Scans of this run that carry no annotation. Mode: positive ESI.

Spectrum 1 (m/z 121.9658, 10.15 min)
121.9652 100
122.0704 10
122.0966 6
121.0376 3

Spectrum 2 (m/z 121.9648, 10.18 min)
121.9648 100
106.0662 4
120.0829 3

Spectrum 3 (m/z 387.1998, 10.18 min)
387.2009 100
385.2966 41
385.2668 27
341.2002 15
253.2560 15
174.0649 12
294.1341 8
330.3409 8
385.2062 7
205.0110 7
360.7921 7
136.0838 6
168.0371 6
274.1206 6
317.1702 5
385.3534 5

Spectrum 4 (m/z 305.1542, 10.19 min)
305.1576 100
190.0218 17
212.2367 16
91.0547 14
130.0843 7
201.0728 7
302.3173 7
245.1357 6
303.1465 6
303.1833 5
90.9788 5
213.7552 5
259.1629 5
262.2106 5
213.2365 5
169.0319 4

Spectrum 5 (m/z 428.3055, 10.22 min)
428.3068 100
190.9774 75
426.3606 51
233.0191 41
293.9915 41
158.9702 38
296.3266 38
426.2904 36
167.0663 35
286.9867 35
324.8832 35
387.1087 32
226.9323 30

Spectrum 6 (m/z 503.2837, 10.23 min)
503.2849 100
457.2784 13
501.3740 10
501.3439 9
191.0234 7
169.0579 5
350.9386 5
333.0311 5
501.3004 5
430.4024 5
501.4285 5
368.9984 5
463.0173 5
203.0659 4
367.2071 4
298.9702 4
211.0479 3
437.1932 3

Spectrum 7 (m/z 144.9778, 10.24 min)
121.9654 100
144.9809 25
131.9599 12

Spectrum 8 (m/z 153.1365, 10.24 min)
153.1379 100
137.1050 7
138.0897 6
111.0592 4
113.0670 4

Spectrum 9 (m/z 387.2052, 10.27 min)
387.2027 100
341.1960 24
385.2522 23
223.9287 12
216.0027 9
339.1744 7
283.1491 7
300.1544 7
218.9212 7
326.0443 7
366.9763 7
241.0686 6
372.2090 6
385.1976 5

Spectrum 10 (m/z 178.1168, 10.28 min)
119.0492 100
137.0920 56
138.1068 54
121.0629 44
109.0727 42
162.0694 35

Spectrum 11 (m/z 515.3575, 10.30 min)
515.3544 100
513.3317 13
349.1331 8
513.3696 8
378.8261 7
327.1936 6
242.9190 6
90.9782 5
512.9872 5
379.1758 5
499.1907 5
512.2916 5
240.9740 5
388.8823 5
512.4272 4

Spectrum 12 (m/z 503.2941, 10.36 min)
501.3736 100
501.3403 74
500.3716 69
458.2933 68
333.1844 53
457.2844 47
241.1033 36
87.0344 34
107.9611 34
501.2166 34
437.9515 31
485.3524 30
107.0670 29
133.0632 29
276.0543 29
354.2328 29
242.2796 27
393.0092 27
459.2202 27
387.2025 25
418.9659 25
416.2380 23
455.1858 22
369.0039 21

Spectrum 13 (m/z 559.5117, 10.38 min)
559.5168 100
557.4256 12
515.3438 10
235.1638 8
365.0329 7
217.1337 7
556.3728 7
173.1355 7
389.2365 7
514.9766 7
183.0666 6
502.2390 6
547.4761 6
190.0167 5
282.2771 5
133.0986 5
468.8636 5
521.2783 5
267.2006 5
517.3217 5
519.2736 5
200.9478 5
282.1059 5
493.2464 5
314.0705 4
206.0849 4
450.9558 4
516.3383 4

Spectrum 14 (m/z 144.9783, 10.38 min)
121.9655 100
144.9809 28
131.9612 13

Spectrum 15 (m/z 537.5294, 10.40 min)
282.2801 100
299.3060 54
535.3396 31
281.2920 13
283.2791 13
275.0900 11
364.2132 10
256.2670 10
250.8021 9
233.0248 8
471.7995 8
490.8163 8
357.2025 8
90.9724 8
494.0087 8
467.2676 7
111.1160 7
309.2762 7
477.2574 7
312.9865 7
104.0062 6
340.8457 6
496.9747 6
363.7885 6
381.7983 6
297.1859 6
298.9799 6
469.1654 6

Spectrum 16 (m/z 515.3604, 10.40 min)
515.3528 100
90.9771 10
286.9806 10
328.2106 10
158.9639 10
448.9921 10
469.3207 10
512.4304 9
101.0709 9
403.2310 9
326.8447 8
162.9966 7
331.1008 7
439.2155 7
508.7610 7
311.0128 7
369.2281 6
177.1113 6
184.9820 6
369.9527 6
311.2795 5
445.2399 5
397.7878 5

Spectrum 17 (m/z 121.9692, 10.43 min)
121.9651 100
122.0974 18

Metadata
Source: Homo sapiens
MS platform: maXis impact HD
Study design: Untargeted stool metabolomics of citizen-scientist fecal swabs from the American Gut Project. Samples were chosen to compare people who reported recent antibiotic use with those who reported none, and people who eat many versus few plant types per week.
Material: stool (fecal swab)
Extract: 90% ethanol-water
Method: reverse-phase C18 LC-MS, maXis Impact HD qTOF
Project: American Gut Phase 1 - Metabolomics
Tags: human, stool, fecal, metabolome
